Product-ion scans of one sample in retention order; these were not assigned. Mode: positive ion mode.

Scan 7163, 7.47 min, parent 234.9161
56.0557 ... 20; 79.0349 ... 20; 80.0539 ... 20; 84.0471 ... 30; 85.0499 ... 20; 88.0425 ... 20; 106.0356 ... 20; 123.0612 ... 74; 124.0626 ... 100; 136.9343 ... 20

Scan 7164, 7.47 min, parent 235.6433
42.0352 ... 3; 56.0525 ... 3; 70.0680 ... 30; 72.0833 ... 58; 82.0670 ... 3; 84.0819 ... 100; 123.0581 ... 3; 129.1047 ... 26; 130.0534 ... 3; 153.8701 ... 3

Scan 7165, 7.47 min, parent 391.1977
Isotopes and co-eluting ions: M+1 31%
70.0656 ... 23; 71.0857 ... 15; 72.0809 ... 15; 84.0806 ... 23; 122.0763 ... 15; 129.1047 ... 23; 130.0918 ... 23; 149.0276 ... 100; 154.0532 ... 23; 181.0680 ... 15

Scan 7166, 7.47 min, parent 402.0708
44.0534 ... 16; 70.0680 ... 8; 89.0647 ... 8; 97.0259 ... 8; 112.0550 ... 8; 127.0878 ... 8; 129.0584 ... 8; 137.0642 ... 8; 142.0330 ... 100; 265.2091 ... 16

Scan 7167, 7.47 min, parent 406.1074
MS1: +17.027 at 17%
44.9242 ... 33; 110.0778 ... 33; 142.0330 ... 67; 147.0884 ... 33; 148.0821 ... 33; 184.0893 ... 67; 254.1333 ... 67; 303.0775 ... 67; 331.0710 ... 100; 346.0659 ... 67

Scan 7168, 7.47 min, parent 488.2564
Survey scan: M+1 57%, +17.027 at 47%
43.0637 ... 20; 129.0807 ... 20; 136.0657 ... 20; 147.1072 ... 20; 227.1032 ... 40; 276.1661 ... 40; 324.1218 ... 40; 331.0787 ... 40; 373.2220 ... 60; 488.2601 ... 100

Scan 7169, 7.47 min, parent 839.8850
70.0680 ... 50; 108.1240 ... 50; 121.1526 ... 50; 159.0930 ... 50; 169.1015 ... 100; 175.1805 ... 50; 207.0384 ... 50; 219.8240 ... 100; 344.0740 ... 100; 488.2477 ... 100

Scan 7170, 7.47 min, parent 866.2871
125.0727 ... 50; 136.0723 ... 50; 136.9359 ... 50; 164.8990 ... 50; 170.0458 ... 50; 173.0812 ... 50; 378.7703 ... 100; 452.9228 ... 100; 689.4269 ... 100; 698.4081 ... 100

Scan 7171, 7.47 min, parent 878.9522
72.9930 ... 18; 81.9207 ... 18; 155.0858 ... 18; 163.7946 ... 18; 197.1161 ... 18; 211.0331 ... 18; 214.1107 ... 18; 221.0049 ... 18; 253.9720 ... 18; 878.9521 ... 100

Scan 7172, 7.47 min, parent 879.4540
166.9283 ... 19; 202.0558 ... 19; 226.1343 ... 19; 261.1555 ... 19; 284.2610 ... 19; 298.2938 ... 19; 302.9429 ... 19; 312.0387 ... 19; 317.0811 ... 19; 879.4605 ... 100

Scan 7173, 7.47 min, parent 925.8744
120.0845 ... 67; 140.0152 ... 33; 145.8485 ... 33; 249.9743 ... 33; 314.1624 ... 33; 331.1836 ... 33; 862.7158 ... 67; 879.0021 ... 67; 879.4730 ... 100; 897.4604 ... 67

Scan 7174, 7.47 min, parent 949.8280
70.0668 ... 100; 166.1901 ... 50; 188.8292 ... 50; 215.2123 ... 50; 262.3309 ... 50; 303.0873 ... 50; 346.9527 ... 50; 433.4856 ... 50; 438.3741 ... 50; 457.0056 ... 50

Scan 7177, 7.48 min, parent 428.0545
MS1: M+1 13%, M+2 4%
97.0327 ... 3; 123.0626 ... 8; 136.0672 ... 100; 348.0816 ... 18

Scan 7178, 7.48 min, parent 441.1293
76.0218 ... 16; 136.0656 ... 100; 162.0294 ... 33; 179.0538 ... 33; 225.1039 ... 33; 238.0739 ... 25; 273.1195 ... 33; 291.1377 ... 25; 348.0764 ... 25; 361.0800 ... 41

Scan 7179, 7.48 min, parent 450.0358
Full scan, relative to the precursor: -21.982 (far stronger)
97.0272 ... 21; 135.0723 ... 10; 136.0705 ... 21; 200.9424 ... 100; 204.9465 ... 21; 238.1281 ... 21; 250.1008 ... 31; 273.1241 ... 21; 296.9503 ... 31; 320.1765 ... 21

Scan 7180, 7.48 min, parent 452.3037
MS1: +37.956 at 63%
50.0195 ... 15; 60.0360 ... 15; 84.0831 ... 62; 129.0758 ... 15; 130.8510 ... 15; 132.9768 ... 15; 136.0639 ... 46; 405.2419 ... 31; 411.9062 ... 31; 452.3065 ... 100

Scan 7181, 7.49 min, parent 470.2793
84.0818 ... 100; 130.0596 ... 15; 136.0705 ... 10; 142.0412 ... 15; 208.0668 ... 39; 238.0739 ... 45; 256.0949 ... 20; 274.1051 ... 15; 386.1163 ... 30; 470.2804 ... 64

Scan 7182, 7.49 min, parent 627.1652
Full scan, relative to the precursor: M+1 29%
84.0844 ... 100; 171.0845 ... 50; 212.9789 ... 100; 213.1286 ... 100; 243.0611 ... 100; 333.0786 ... 100; 386.1025 ... 100; 421.0955 ... 100; 470.2834 ... 100; 565.1489 ... 100

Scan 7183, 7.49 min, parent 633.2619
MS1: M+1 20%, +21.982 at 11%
130.0516 ... 22; 146.0844 ... 22; 147.0798 ... 49; 189.0898 ... 29; 225.0976 ... 39; 273.1241 ... 100; 291.1305 ... 29; 309.1332 ... 43; 509.1099 ... 22; 597.2341 ... 29

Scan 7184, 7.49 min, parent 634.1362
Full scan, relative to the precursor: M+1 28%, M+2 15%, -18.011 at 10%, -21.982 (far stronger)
296.0912 ... 4; 330.0819 ... 6; 443.0884 ... 20; 528.1458 ... 3; 554.1046 ... 4; 555.1107 ... 3; 572.1329 ... 100; 634.1381 ... 6

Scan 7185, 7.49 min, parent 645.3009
65.9026 ... 9; 100.0572 ... 9; 136.0853 ... 9; 147.0849 ... 9; 211.1574 ... 9; 227.0734 ... 9; 443.0795 ... 27; 572.1396 ... 100; 616.1024 ... 18; 645.3029 ... 18

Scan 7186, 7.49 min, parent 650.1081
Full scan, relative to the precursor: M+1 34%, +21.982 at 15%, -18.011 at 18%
53.9059 ... 4; 71.0667 ... 4; 93.9565 ... 4; 137.0691 ... 4; 167.0843 ... 4; 344.0346 ... 8; 459.0595 ... 8; 570.0909 ... 12; 588.1129 ... 100; 632.1083 ... 8

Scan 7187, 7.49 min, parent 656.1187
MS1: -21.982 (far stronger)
130.0548 ... 21; 138.0581 ... 21; 147.0832 ... 53; 168.0740 ... 21; 254.1263 ... 21; 314.1497 ... 21; 348.1367 ... 21; 352.0626 ... 21; 465.0529 ... 21; 594.1231 ... 100

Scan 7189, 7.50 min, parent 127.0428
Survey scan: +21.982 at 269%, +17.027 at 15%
43.0194 ... 100; 44.0515 ... 100; 49.8973 ... 86; 50.8960 ... 86; 51.0505 ... 86; 68.0510 ... 100; 79.0611 ... 100; 81.0402 ... 100; 85.0498 ... 100; 109.0450 ... 100

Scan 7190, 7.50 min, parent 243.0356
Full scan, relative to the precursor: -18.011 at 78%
43.0102 ... 25; 69.0330 ... 25; 70.0679 ... 25; 80.9757 ... 25; 82.0326 ... 25; 84.0806 ... 50; 85.0278 ... 50; 98.9889 ... 100; 109.0333 ... 50; 184.0834 ... 50

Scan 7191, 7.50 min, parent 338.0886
70.0656 ... 67; 97.0369 ... 67; 104.1110 ... 100; 108.0508 ... 67; 113.0703 ... 67; 123.0564 ... 67; 125.0051 ... 67; 144.0667 ... 67; 155.0998 ... 67; 204.0362 ... 67

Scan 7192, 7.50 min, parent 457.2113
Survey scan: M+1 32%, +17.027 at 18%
70.0703 ... 75; 122.0700 ... 25; 126.0648 ... 50; 126.8486 ... 25; 139.0473 ... 25; 156.0428 ... 25; 184.0853 ... 50; 195.1105 ... 50; 227.1073 ... 50; 360.1567 ... 100

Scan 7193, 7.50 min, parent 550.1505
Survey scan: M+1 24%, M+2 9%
136.0410 ... 22; 177.0380 ... 98; 231.0531 ... 43; 243.0525 ... 34; 245.0679 ... 18; 275.0274 ... 15; 318.0702 ... 24; 421.0985 ... 100; 475.1174 ... 32; 550.1454 ... 24

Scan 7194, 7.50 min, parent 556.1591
177.0399 ... 52; 211.0799 ... 35; 231.0552 ... 69; 243.0481 ... 35; 245.0614 ... 35; 249.0618 ... 35; 271.0356 ... 35; 275.0367 ... 35; 421.0870 ... 69; 427.1098 ... 100

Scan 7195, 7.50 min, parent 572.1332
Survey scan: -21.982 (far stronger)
86.0977 ... 12; 164.9567 ... 12; 184.0853 ... 23; 191.0118 ... 12; 240.8533 ... 12; 296.0695 ... 12; 297.8884 ... 12; 443.0886 ... 47; 457.1946 ... 23; 572.1364 ... 100

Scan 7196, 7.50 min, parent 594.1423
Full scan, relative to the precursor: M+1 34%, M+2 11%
130.0533 ... 19; 177.0361 ... 68; 231.0595 ... 28; 243.0481 ... 47; 245.0701 ... 60; 271.0356 ... 19; 318.0702 ... 28; 421.1014 ... 100; 475.1235 ... 60; 572.1297 ... 28

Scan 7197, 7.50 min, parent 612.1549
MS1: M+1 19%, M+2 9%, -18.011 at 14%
177.0399 ... 53; 231.0509 ... 13; 243.0525 ... 16; 245.0701 ... 7; 275.0274 ... 9; 306.0868 ... 12; 318.0652 ... 8; 421.1014 ... 100; 475.1143 ... 23; 550.1487 ... 27

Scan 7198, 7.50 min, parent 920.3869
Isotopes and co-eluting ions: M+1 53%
136.0476 ... 11; 177.0399 ... 49; 231.0488 ... 22; 243.0525 ... 19; 275.0251 ... 19; 306.0868 ... 19; 421.1043 ... 100; 451.2134 ... 26; 475.1235 ... 30; 550.1520 ... 87

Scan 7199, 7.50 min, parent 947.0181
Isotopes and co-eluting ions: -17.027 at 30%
74.0365 ... 11; 152.0364 ... 11; 186.0872 ... 23; 240.1472 ... 11; 360.8745 ... 11; 366.1396 ... 11; 372.0715 ... 11; 397.9337 ... 11; 428.0513 ... 11; 947.0056 ... 100

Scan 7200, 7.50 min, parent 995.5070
204.0904 ... 50; 233.0569 ... 50; 250.0209 ... 50; 282.7889 ... 50; 317.0534 ... 50; 331.1399 ... 50; 339.3094 ... 50; 930.8741 ... 100; 947.0186 ... 100; 992.4072 ... 100

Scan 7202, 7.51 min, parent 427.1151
122.0312 ... 36; 130.0533 ... 36; 136.0672 ... 36; 177.0436 ... 59; 231.0573 ... 36; 244.0547 ... 100; 298.0581 ... 48; 350.0378 ... 48; 368.0486 ... 36; 409.1214 ... 36

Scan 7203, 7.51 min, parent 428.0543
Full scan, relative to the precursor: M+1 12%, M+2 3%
97.0327 ... 3; 136.0656 ... 100; 348.0869 ... 9

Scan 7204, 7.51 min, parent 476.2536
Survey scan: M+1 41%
129.1030 ... 21; 136.0689 ... 100; 147.1139 ... 21; 176.0837 ... 21; 183.0875 ... 31; 258.1547 ... 41; 276.1706 ... 21; 348.0843 ... 31; 458.2348 ... 41; 476.2606 ... 52

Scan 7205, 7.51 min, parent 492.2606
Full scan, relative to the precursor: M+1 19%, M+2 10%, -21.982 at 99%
70.0268 ... 6; 84.0457 ... 6; 110.0732 ... 6; 184.0777 ... 12; 185.0782 ... 6; 216.1140 ... 6; 255.1198 ... 6; 272.1519 ... 15; 372.2043 ... 28; 492.2646 ... 100

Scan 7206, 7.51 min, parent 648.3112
64.0876 ... 9; 117.9502 ... 9; 202.0696 ... 17; 323.2619 ... 17; 355.6898 ... 17; 357.1969 ... 17; 492.2708 ... 26; 535.2491 ... 17; 630.2830 ... 26; 648.3017 ... 100

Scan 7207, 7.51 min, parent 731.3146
86.0976 ... 31; 147.1599 ... 16; 184.0777 ... 47; 260.1773 ... 31; 279.1070 ... 31; 340.8618 ... 31; 357.1863 ... 100; 472.1658 ... 31; 648.3160 ... 31; 713.2939 ... 31

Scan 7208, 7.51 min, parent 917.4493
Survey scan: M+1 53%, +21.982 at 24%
136.8438 ... 7; 184.0815 ... 7; 345.0963 ... 7; 357.1943 ... 7; 451.7567 ... 7; 455.2254 ... 7; 602.3143 ... 10; 717.3345 ... 7; 770.3901 ... 14; 917.4545 ... 100

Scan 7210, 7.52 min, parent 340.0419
71.0750 ... 5; 86.0990 ... 42; 131.0456 ... 12; 184.0815 ... 13; 185.0858 ... 15; 218.9288 ... 6; 236.9347 ... 7; 262.9525 ... 100; 280.9626 ... 16; 322.0275 ... 17

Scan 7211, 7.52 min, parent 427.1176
86.0963 ... 12; 130.0533 ... 17; 136.0689 ... 14; 177.0361 ... 20; 231.0487 ... 25; 244.0481 ... 100; 298.0654 ... 18; 350.0325 ... 37; 368.0486 ... 19; 409.1185 ... 10

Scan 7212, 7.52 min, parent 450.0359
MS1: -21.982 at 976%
97.0313 ... 12; 119.0119 ... 6; 136.0689 ... 14; 184.0719 ... 9; 200.9365 ... 100; 208.9678 ... 9; 216.9971 ... 21; 250.1053 ... 39; 296.9625 ... 21; 352.0758 ... 12

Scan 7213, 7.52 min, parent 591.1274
184.0796 ... 86; 200.9405 ... 16; 244.0525 ... 84; 250.0986 ... 40; 314.9822 ... 16; 450.0527 ... 27; 456.0714 ... 22; 532.0643 ... 22; 573.1183 ... 27; 591.1193 ... 100

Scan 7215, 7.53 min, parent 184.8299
45.0344 ... 6; 60.0839 ... 6; 61.0859 ... 10; 71.0738 ... 6; 72.0785 ... 23; 87.1020 ... 100; 98.9874 ... 60; 105.1128 ... 7; 125.0034 ... 62; 126.0079 ... 39

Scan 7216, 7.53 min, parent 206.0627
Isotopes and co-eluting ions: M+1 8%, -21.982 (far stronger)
56.0524 ... 6; 71.0750 ... 23; 72.0785 ... 8; 86.0976 ... 100; 87.1020 ... 37; 98.9888 ... 25; 125.0065 ... 26; 126.0047 ... 16; 146.9860 ... 18; 185.0819 ... 8

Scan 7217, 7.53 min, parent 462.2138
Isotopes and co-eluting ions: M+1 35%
73.0493 ... 8; 147.0661 ... 8; 184.0852 ... 12; 214.1310 ... 8; 231.1020 ... 8; 273.1333 ... 12; 341.0329 ... 79; 347.1801 ... 71; 429.1071 ... 16; 462.2144 ... 100

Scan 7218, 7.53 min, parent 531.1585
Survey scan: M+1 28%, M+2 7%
184.0795 ... 100

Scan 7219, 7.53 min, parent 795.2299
184.0814 ... 100; 225.9586 ... 5; 314.2243 ... 5; 490.8840 ... 5; 601.3521 ... 5

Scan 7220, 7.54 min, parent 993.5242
234.7870 ... 50; 341.8613 ... 50; 380.7362 ... 50; 520.9101 ... 50; 531.2410 ... 75; 551.9001 ... 50; 625.6691 ... 50; 982.1882 ... 75; 987.8560 ... 100; 988.1874 ... 100

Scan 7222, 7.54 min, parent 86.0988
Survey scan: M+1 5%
41.0442 ... 29; 42.0388 ... 29; 44.0170 ... 29; 45.9996 ... 29; 47.0319 ... 29; 54.0339 ... 33; 56.0545 ... 100; 58.0523 ... 33; 70.0655 ... 33; 71.0809 ... 33

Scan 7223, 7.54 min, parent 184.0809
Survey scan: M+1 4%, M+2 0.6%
45.0354 ... 15; 60.0828 ... 12; 71.0750 ... 28; 86.0989 ... 95; 98.9874 ... 56; 104.1109 ... 5; 125.0050 ... 100; 166.0685 ... 4

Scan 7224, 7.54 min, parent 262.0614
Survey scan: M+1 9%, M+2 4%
60.0828 ... 7; 71.0750 ... 9; 86.0989 ... 54; 98.9874 ... 13; 125.0050 ... 21; 158.9564 ... 7; 184.9729 ... 100; 202.9835 ... 6; 244.0480 ... 3

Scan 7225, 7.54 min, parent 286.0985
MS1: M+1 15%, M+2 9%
60.0828 ... 6; 71.0761 ... 6; 86.0989 ... 56; 158.9546 ... 6; 166.9626 ... 6; 184.9729 ... 100; 202.9855 ... 14; 209.0124 ... 49; 227.0267 ... 6; 268.0912 ... 6

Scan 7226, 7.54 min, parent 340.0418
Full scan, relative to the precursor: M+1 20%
71.0738 ... 14; 86.0976 ... 82; 184.0833 ... 14; 185.0857 ... 23; 218.9245 ... 14; 236.9324 ... 14; 262.9569 ... 100; 280.9719 ... 23; 322.0273 ... 23; 340.0448 ... 14

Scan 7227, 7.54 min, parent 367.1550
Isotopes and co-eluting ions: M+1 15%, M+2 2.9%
86.0976 ... 5; 104.1095 ... 18; 184.0795 ... 100

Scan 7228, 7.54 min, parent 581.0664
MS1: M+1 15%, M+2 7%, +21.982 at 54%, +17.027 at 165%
86.1002 ... 5; 97.0299 ... 55; 104.1080 ... 29; 125.0018 ... 4; 184.0776 ... 100; 227.0712 ... 5; 274.9736 ... 5; 292.9966 ... 7; 405.0211 ... 4

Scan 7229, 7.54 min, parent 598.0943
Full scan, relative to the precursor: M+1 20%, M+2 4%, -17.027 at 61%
97.0313 ... 100; 227.0754 ... 4; 274.9829 ... 8; 292.9918 ... 9; 307.0438 ... 8; 405.0268 ... 68

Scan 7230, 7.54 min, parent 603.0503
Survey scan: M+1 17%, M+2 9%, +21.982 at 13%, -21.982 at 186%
97.0313 ... 17; 200.9424 ... 4; 249.0550 ... 4; 296.9623 ... 5; 329.0306 ... 4; 405.0296 ... 21; 427.0049 ... 100

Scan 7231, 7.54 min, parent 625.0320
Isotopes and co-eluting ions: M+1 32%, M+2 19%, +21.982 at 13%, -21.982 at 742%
171.0881 ... 5; 204.0923 ... 8; 222.9268 ... 5; 296.9672 ... 8; 312.9526 ... 5; 329.0255 ... 5; 369.0251 ... 20; 427.0107 ... 100; 448.9918 ... 62; 625.0400 ... 21

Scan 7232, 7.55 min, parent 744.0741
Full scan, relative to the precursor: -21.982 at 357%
54.9010 ... 4; 101.0677 ... 4; 111.1255 ... 4; 427.0078 ... 100; 448.9888 ... 8; 488.0453 ... 8; 573.6935 ... 8; 603.0489 ... 35; 604.0640 ... 8; 625.1946 ... 8

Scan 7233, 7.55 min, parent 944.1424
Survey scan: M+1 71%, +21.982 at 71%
44.9797 ... 6; 190.9534 ... 12; 364.0743 ... 100; 427.0194 ... 12; 498.2599 ... 12; 546.0356 ... 12; 603.0662 ... 18; 768.1057 ... 40; 803.1021 ... 12; 846.0779 ... 12

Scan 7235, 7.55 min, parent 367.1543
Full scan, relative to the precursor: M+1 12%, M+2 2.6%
86.0989 ... 9; 104.1109 ... 16; 184.0814 ... 100

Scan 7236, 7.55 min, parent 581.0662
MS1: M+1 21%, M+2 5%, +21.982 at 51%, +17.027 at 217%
86.0976 ... 5; 97.0313 ... 65; 104.1095 ... 18; 184.0814 ... 100; 293.0039 ... 4; 307.0414 ... 6; 405.0353 ... 4

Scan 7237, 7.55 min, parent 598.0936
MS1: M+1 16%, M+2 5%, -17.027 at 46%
97.0313 ... 100; 227.0755 ... 3; 274.9807 ... 9; 292.9943 ... 8; 307.0463 ... 8; 405.0268 ... 66

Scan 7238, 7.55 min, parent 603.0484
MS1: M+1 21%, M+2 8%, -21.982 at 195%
97.0299 ... 14; 274.9807 ... 3; 292.9966 ... 3; 329.0282 ... 4; 405.0268 ... 24; 427.0108 ... 100

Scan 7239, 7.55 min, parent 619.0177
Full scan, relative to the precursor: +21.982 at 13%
50.9250 ... 3; 185.0265 ... 3; 296.9551 ... 5; 312.9352 ... 8; 330.9454 ... 7; 363.0079 ... 8; 392.9478 ... 5; 427.0137 ... 48; 442.9789 ... 100; 460.9885 ... 7

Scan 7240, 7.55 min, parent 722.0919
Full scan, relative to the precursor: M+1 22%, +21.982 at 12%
142.0311 ... 100; 318.0725 ... 6; 405.0268 ... 10; 442.9789 ... 4; 546.0488 ... 41

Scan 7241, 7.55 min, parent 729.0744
97.0299 ... 60; 142.0311 ... 25; 177.0005 ... 11; 213.0199 ... 11; 227.0776 ... 11; 274.9900 ... 15; 293.0039 ... 11; 325.0507 ... 42; 405.0240 ... 100; 546.0587 ... 27

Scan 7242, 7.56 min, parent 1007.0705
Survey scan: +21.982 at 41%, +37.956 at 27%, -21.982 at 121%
219.1242 ... 5; 244.0524 ... 10; 317.8846 ... 10; 426.9992 ... 43; 427.1154 ... 14; 475.1294 ... 10; 603.0524 ... 100; 689.7104 ... 10; 751.0713 ... 24; 831.0327 ... 80

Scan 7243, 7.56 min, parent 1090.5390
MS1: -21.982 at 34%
184.0814 ... 6; 195.2380 ... 6; 199.1237 ... 6; 200.1622 ... 6; 219.9759 ... 6; 603.0490 ... 24; 831.0449 ... 12; 957.5045 ... 12; 1021.1815 ... 12; 1090.5438 ... 100

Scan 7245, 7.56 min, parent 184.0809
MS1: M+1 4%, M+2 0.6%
45.0363 ... 10; 60.0839 ... 11; 71.0761 ... 27; 86.1002 ... 93; 98.9889 ... 49; 104.1109 ... 6; 125.0050 ... 100; 166.0703 ... 4

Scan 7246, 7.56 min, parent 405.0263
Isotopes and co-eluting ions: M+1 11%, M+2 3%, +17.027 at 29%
56.0514 ... 5; 60.0817 ... 9; 71.0750 ... 40; 86.1002 ... 100; 97.0299 ... 49; 98.9875 ... 93; 104.1109 ... 7; 125.0034 ... 88; 166.0685 ... 4; 184.0814 ... 5

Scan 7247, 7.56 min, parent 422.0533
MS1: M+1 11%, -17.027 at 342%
97.0313 ... 100

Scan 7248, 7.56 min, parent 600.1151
97.0313 ... 100; 98.0348 ... 6; 292.9919 ... 4; 405.0325 ... 5; 406.0287 ... 3; 407.0290 ... 15

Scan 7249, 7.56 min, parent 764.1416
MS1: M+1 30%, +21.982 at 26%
184.0795 ... 100

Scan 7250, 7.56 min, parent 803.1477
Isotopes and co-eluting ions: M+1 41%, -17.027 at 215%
134.0323 ... 9; 184.0776 ... 70; 185.0896 ... 6; 223.0800 ... 100; 546.0718 ... 6; 626.0665 ... 6; 627.0656 ... 9

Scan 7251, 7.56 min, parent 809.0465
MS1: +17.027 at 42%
97.0313 ... 27; 189.1671 ... 5; 209.0612 ... 5; 223.0821 ... 7; 274.9783 ... 7; 307.0438 ... 11; 405.0325 ... 100; 484.9951 ... 32; 501.0433 ... 9; 809.0474 ... 19

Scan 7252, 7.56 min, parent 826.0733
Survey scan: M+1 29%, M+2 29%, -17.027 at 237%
97.0313 ... 17; 274.9900 ... 6; 292.9919 ... 7; 307.0487 ... 4; 405.0212 ... 100; 484.9951 ... 27; 501.0527 ... 6; 711.0810 ... 4; 809.0435 ... 78

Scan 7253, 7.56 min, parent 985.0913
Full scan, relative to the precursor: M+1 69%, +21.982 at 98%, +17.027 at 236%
90.0982 ... 7; 274.9876 ... 14; 307.0463 ... 14; 315.6884 ... 14; 367.1486 ... 21; 405.0240 ... 45; 484.9858 ... 21; 501.0747 ... 14; 711.0285 ... 14; 809.0594 ... 100

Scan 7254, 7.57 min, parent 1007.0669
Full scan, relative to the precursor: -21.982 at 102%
204.1405 ... 8; 207.8276 ... 8; 339.2316 ... 8; 405.0212 ... 17; 427.0050 ... 58; 427.1095 ... 17; 603.0386 ... 100; 751.0751 ... 34; 809.0314 ... 25; 831.0489 ... 70

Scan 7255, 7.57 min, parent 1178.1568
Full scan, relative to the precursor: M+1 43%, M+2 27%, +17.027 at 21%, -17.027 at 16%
405.0268 ... 12; 484.9920 ... 6; 581.0756 ... 6; 598.0930 ... 6; 603.0559 ... 6; 649.1033 ... 6; 729.0769 ... 33; 809.0435 ... 100; 905.1215 ... 9; 985.1195 ... 21

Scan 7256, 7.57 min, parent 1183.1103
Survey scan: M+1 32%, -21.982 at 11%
295.3058 ... 9; 427.0108 ... 41; 603.0455 ... 76; 751.0520 ... 42; 779.0660 ... 13; 809.0394 ... 18; 831.0408 ... 72; 927.0999 ... 30; 1007.0749 ... 100; 1183.1097 ... 62

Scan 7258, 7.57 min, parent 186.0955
45.0335 ... 12; 60.0828 ... 18; 71.0750 ... 32; 86.0989 ... 100; 88.1044 ... 14; 98.9861 ... 10; 100.9914 ... 57; 104.1095 ... 6; 126.0063 ... 13; 127.0069 ... 89

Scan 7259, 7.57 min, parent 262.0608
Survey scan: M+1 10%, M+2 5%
60.0828 ... 4; 71.0738 ... 5; 86.0989 ... 40; 158.9564 ... 7; 166.9608 ... 3; 184.9749 ... 100; 202.9836 ... 7; 244.0481 ... 4

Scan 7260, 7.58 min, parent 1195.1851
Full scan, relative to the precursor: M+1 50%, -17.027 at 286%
86.0989 ... 38; 158.9546 ... 15; 184.0776 ... 8; 184.9768 ... 100; 202.9856 ... 23; 729.0921 ... 15; 809.0435 ... 29; 905.1215 ... 12; 985.1019 ... 29; 1161.0930 ... 14

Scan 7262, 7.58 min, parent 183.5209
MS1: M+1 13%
45.0354 ... 11; 60.0828 ... 10; 71.0750 ... 29; 80.9757 ... 4; 86.0989 ... 100; 98.9875 ... 62; 104.1109 ... 5; 125.0050 ... 99; 166.0685 ... 3

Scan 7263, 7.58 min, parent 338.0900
60.0828 ... 16; 71.0750 ... 45; 80.9757 ... 7; 86.0989 ... 94; 98.9861 ... 62; 104.1095 ... 100; 125.0066 ... 84; 166.0703 ... 7; 184.0776 ... 29; 258.1140 ... 6

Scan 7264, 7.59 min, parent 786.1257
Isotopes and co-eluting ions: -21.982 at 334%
86.0989 ... 3; 184.0795 ... 100; 206.0627 ... 4; 286.0287 ... 4; 530.1145 ... 5; 610.0684 ... 7

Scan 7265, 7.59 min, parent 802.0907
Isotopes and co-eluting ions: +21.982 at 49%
184.0834 ... 100; 188.0708 ... 11; 317.8972 ... 11; 367.1567 ... 11; 383.9267 ... 11; 399.9828 ... 11; 419.4187 ... 11; 546.0850 ... 33; 626.0420 ... 90; 802.0871 ... 74

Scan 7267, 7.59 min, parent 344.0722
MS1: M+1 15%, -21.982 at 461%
86.1003 ... 10; 98.9847 ... 21; 124.0421 ... 10; 152.0364 ... 46; 169.0155 ... 10; 170.0457 ... 39; 174.9982 ... 10; 215.0246 ... 100; 253.2266 ... 10; 344.0738 ... 26

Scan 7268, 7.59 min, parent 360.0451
67.0462 ... 50; 71.0655 ... 50; 86.0325 ... 50; 98.9861 ... 50; 104.1038 ... 50; 123.1048 ... 100; 124.0406 ... 50; 170.0512 ... 100; 184.0815 ... 100; 226.8257 ... 100

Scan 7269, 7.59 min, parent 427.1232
72.0821 ... 3; 86.0977 ... 23; 104.1096 ... 8; 244.0482 ... 100; 350.0405 ... 19; 368.0487 ... 24; 409.1130 ... 10; 427.1243 ... 3

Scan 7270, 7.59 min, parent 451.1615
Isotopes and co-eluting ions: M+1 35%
177.0417 ... 20; 195.7943 ... 14; 244.0460 ... 100; 268.0914 ... 34; 332.9530 ... 14; 350.0405 ... 20; 368.0487 ... 27; 392.0905 ... 14; 409.1187 ... 20; 451.1567 ... 14

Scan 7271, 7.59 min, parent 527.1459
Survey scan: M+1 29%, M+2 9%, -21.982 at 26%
146.9861 ... 9; 206.0627 ... 100

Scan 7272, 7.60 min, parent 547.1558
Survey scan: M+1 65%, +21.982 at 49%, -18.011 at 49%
72.0809 ... 4; 125.0019 ... 4; 129.1062 ... 15; 146.9878 ... 4; 184.0796 ... 100; 204.0985 ... 4; 206.0607 ... 37; 207.0626 ... 4; 274.0587 ... 4; 285.1477 ... 4

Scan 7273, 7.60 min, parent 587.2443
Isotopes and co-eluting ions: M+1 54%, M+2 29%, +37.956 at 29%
180.0934 ... 100; 206.0648 ... 11; 551.1017 ... 4

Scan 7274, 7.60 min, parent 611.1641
177.0380 ... 18; 180.0972 ... 8; 184.0796 ... 100; 231.0552 ... 5; 243.0547 ... 4; 275.0298 ... 5; 306.0893 ... 7; 421.1014 ... 19; 475.1113 ... 9; 550.1520 ... 10

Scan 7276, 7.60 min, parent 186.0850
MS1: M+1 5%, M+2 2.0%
56.0525 ... 10; 60.0817 ... 15; 71.0738 ... 31; 86.0990 ... 100; 88.1044 ... 18; 100.9914 ... 79; 125.0035 ... 9; 126.0096 ... 12; 127.0101 ... 99; 168.0777 ... 7

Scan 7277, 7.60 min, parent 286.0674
60.0806 ... 23; 86.0990 ... 68; 104.1110 ... 17; 127.0086 ... 28; 166.0650 ... 17; 184.0835 ... 23; 184.9712 ... 17; 194.0519 ... 28; 209.0126 ... 100; 268.0845 ... 17

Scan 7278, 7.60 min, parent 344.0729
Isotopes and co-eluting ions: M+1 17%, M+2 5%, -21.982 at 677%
98.9861 ... 27; 124.0375 ... 10; 152.0346 ... 82; 169.0210 ... 6; 170.0475 ... 74; 197.0114 ... 8; 215.0246 ... 100; 284.0476 ... 10; 327.0912 ... 8; 344.0686 ... 49

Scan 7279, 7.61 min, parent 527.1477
146.9861 ... 8; 206.0627 ... 100

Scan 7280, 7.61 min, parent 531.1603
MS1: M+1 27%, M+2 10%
184.0796 ... 100; 206.0627 ... 14

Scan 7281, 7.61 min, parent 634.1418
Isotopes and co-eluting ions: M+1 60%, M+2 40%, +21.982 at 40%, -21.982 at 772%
135.1671 ... 5; 151.1055 ... 5; 184.0796 ... 87; 185.0897 ... 9; 221.0612 ... 9; 299.0295 ... 9; 330.0922 ... 9; 443.0886 ... 26; 572.1331 ... 100; 573.1420 ... 9

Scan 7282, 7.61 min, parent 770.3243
168.9315 ... 5; 171.1728 ... 5; 182.9526 ... 5; 184.0815 ... 100; 185.0840 ... 5; 363.1715 ... 10; 367.1569 ... 10; 449.1112 ... 20; 672.0793 ... 10; 734.1558 ... 10

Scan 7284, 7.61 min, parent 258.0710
57.9473 ... 4; 60.0838 ... 11; 71.0737 ... 4; 86.0976 ... 33; 98.9860 ... 7; 104.1080 ... 100; 105.0162 ... 4; 125.0049 ... 32; 166.0739 ... 11; 184.0832 ... 18

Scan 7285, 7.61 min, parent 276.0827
74.9765 ... 25; 84.0431 ... 100; 85.0290 ... 50; 98.9692 ... 25; 99.9166 ... 25; 102.0619 ... 50; 104.1080 ... 50; 136.9357 ... 75; 152.0379 ... 50; 154.9404 ... 50

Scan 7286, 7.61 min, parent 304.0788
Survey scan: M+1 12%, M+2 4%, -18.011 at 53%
60.0817 ... 4; 86.0989 ... 38; 104.1123 ... 3; 125.0049 ... 18; 146.9859 ... 24; 166.0702 ... 3; 184.0794 ... 100; 194.0517 ... 5; 206.0605 ... 15; 212.0548 ... 5

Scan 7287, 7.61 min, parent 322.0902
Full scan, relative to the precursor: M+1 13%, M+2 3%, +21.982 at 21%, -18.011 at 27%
84.0470 ... 65; 85.0303 ... 15; 102.0576 ... 22; 130.0531 ... 31; 156.0339 ... 25; 166.0576 ... 19; 194.0536 ... 100; 212.0629 ... 93; 222.0484 ... 18; 240.0620 ... 15

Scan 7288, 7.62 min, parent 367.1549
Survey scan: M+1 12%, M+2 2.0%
86.0989 ... 5; 104.1094 ... 17; 184.0794 ... 100

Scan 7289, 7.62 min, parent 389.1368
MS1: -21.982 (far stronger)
104.1094 ... 25; 122.0714 ... 4; 125.0002 ... 3; 146.9859 ... 5; 152.0570 ... 6; 184.0794 ... 100; 206.0625 ... 12

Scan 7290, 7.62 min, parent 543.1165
86.1002 ... 9; 104.1080 ... 12; 146.9808 ... 6; 152.0587 ... 6; 162.9608 ... 9; 184.0909 ... 6; 206.0625 ... 12; 222.0358 ... 100; 369.0952 ... 6

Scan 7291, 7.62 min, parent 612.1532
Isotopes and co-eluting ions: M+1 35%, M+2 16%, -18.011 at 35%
177.0378 ... 82; 184.0794 ... 23; 231.0485 ... 36; 243.0544 ... 31; 245.0655 ... 19; 275.0201 ... 24; 306.0815 ... 23; 421.0952 ... 100; 475.1107 ... 32; 550.1514 ... 51

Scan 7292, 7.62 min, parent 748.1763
177.0415 ... 37; 184.0756 ... 56; 185.0856 ... 37; 231.0549 ... 37; 275.0341 ... 37; 367.1645 ... 37; 421.1125 ... 56; 475.1199 ... 56; 550.1547 ... 37; 748.1773 ... 100

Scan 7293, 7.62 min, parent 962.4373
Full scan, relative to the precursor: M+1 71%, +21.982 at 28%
146.9808 ... 2; 160.8151 ... 2; 168.0739 ... 2; 182.2004 ... 2; 204.1003 ... 2; 282.1957 ... 5; 528.2229 ... 7; 800.3839 ... 5; 937.2471 ... 5; 962.4330 ... 100

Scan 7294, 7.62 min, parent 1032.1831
233.1596 ... 45; 361.2266 ... 34; 367.1645 ... 34; 623.2983 ... 34; 962.4243 ... 100; 988.4653 ... 56; 988.8011 ... 76; 1026.1810 ... 56; 1026.5006 ... 45; 1026.8203 ... 34

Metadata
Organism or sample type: Homo sapiens
Acquired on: ABI Sciex 6600 TripleTOF
Genotype: YEATS9 knockdown
Material: breast cancer cells
Strain: MCF-7
Sample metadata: sample source: MCF-7 cell
Data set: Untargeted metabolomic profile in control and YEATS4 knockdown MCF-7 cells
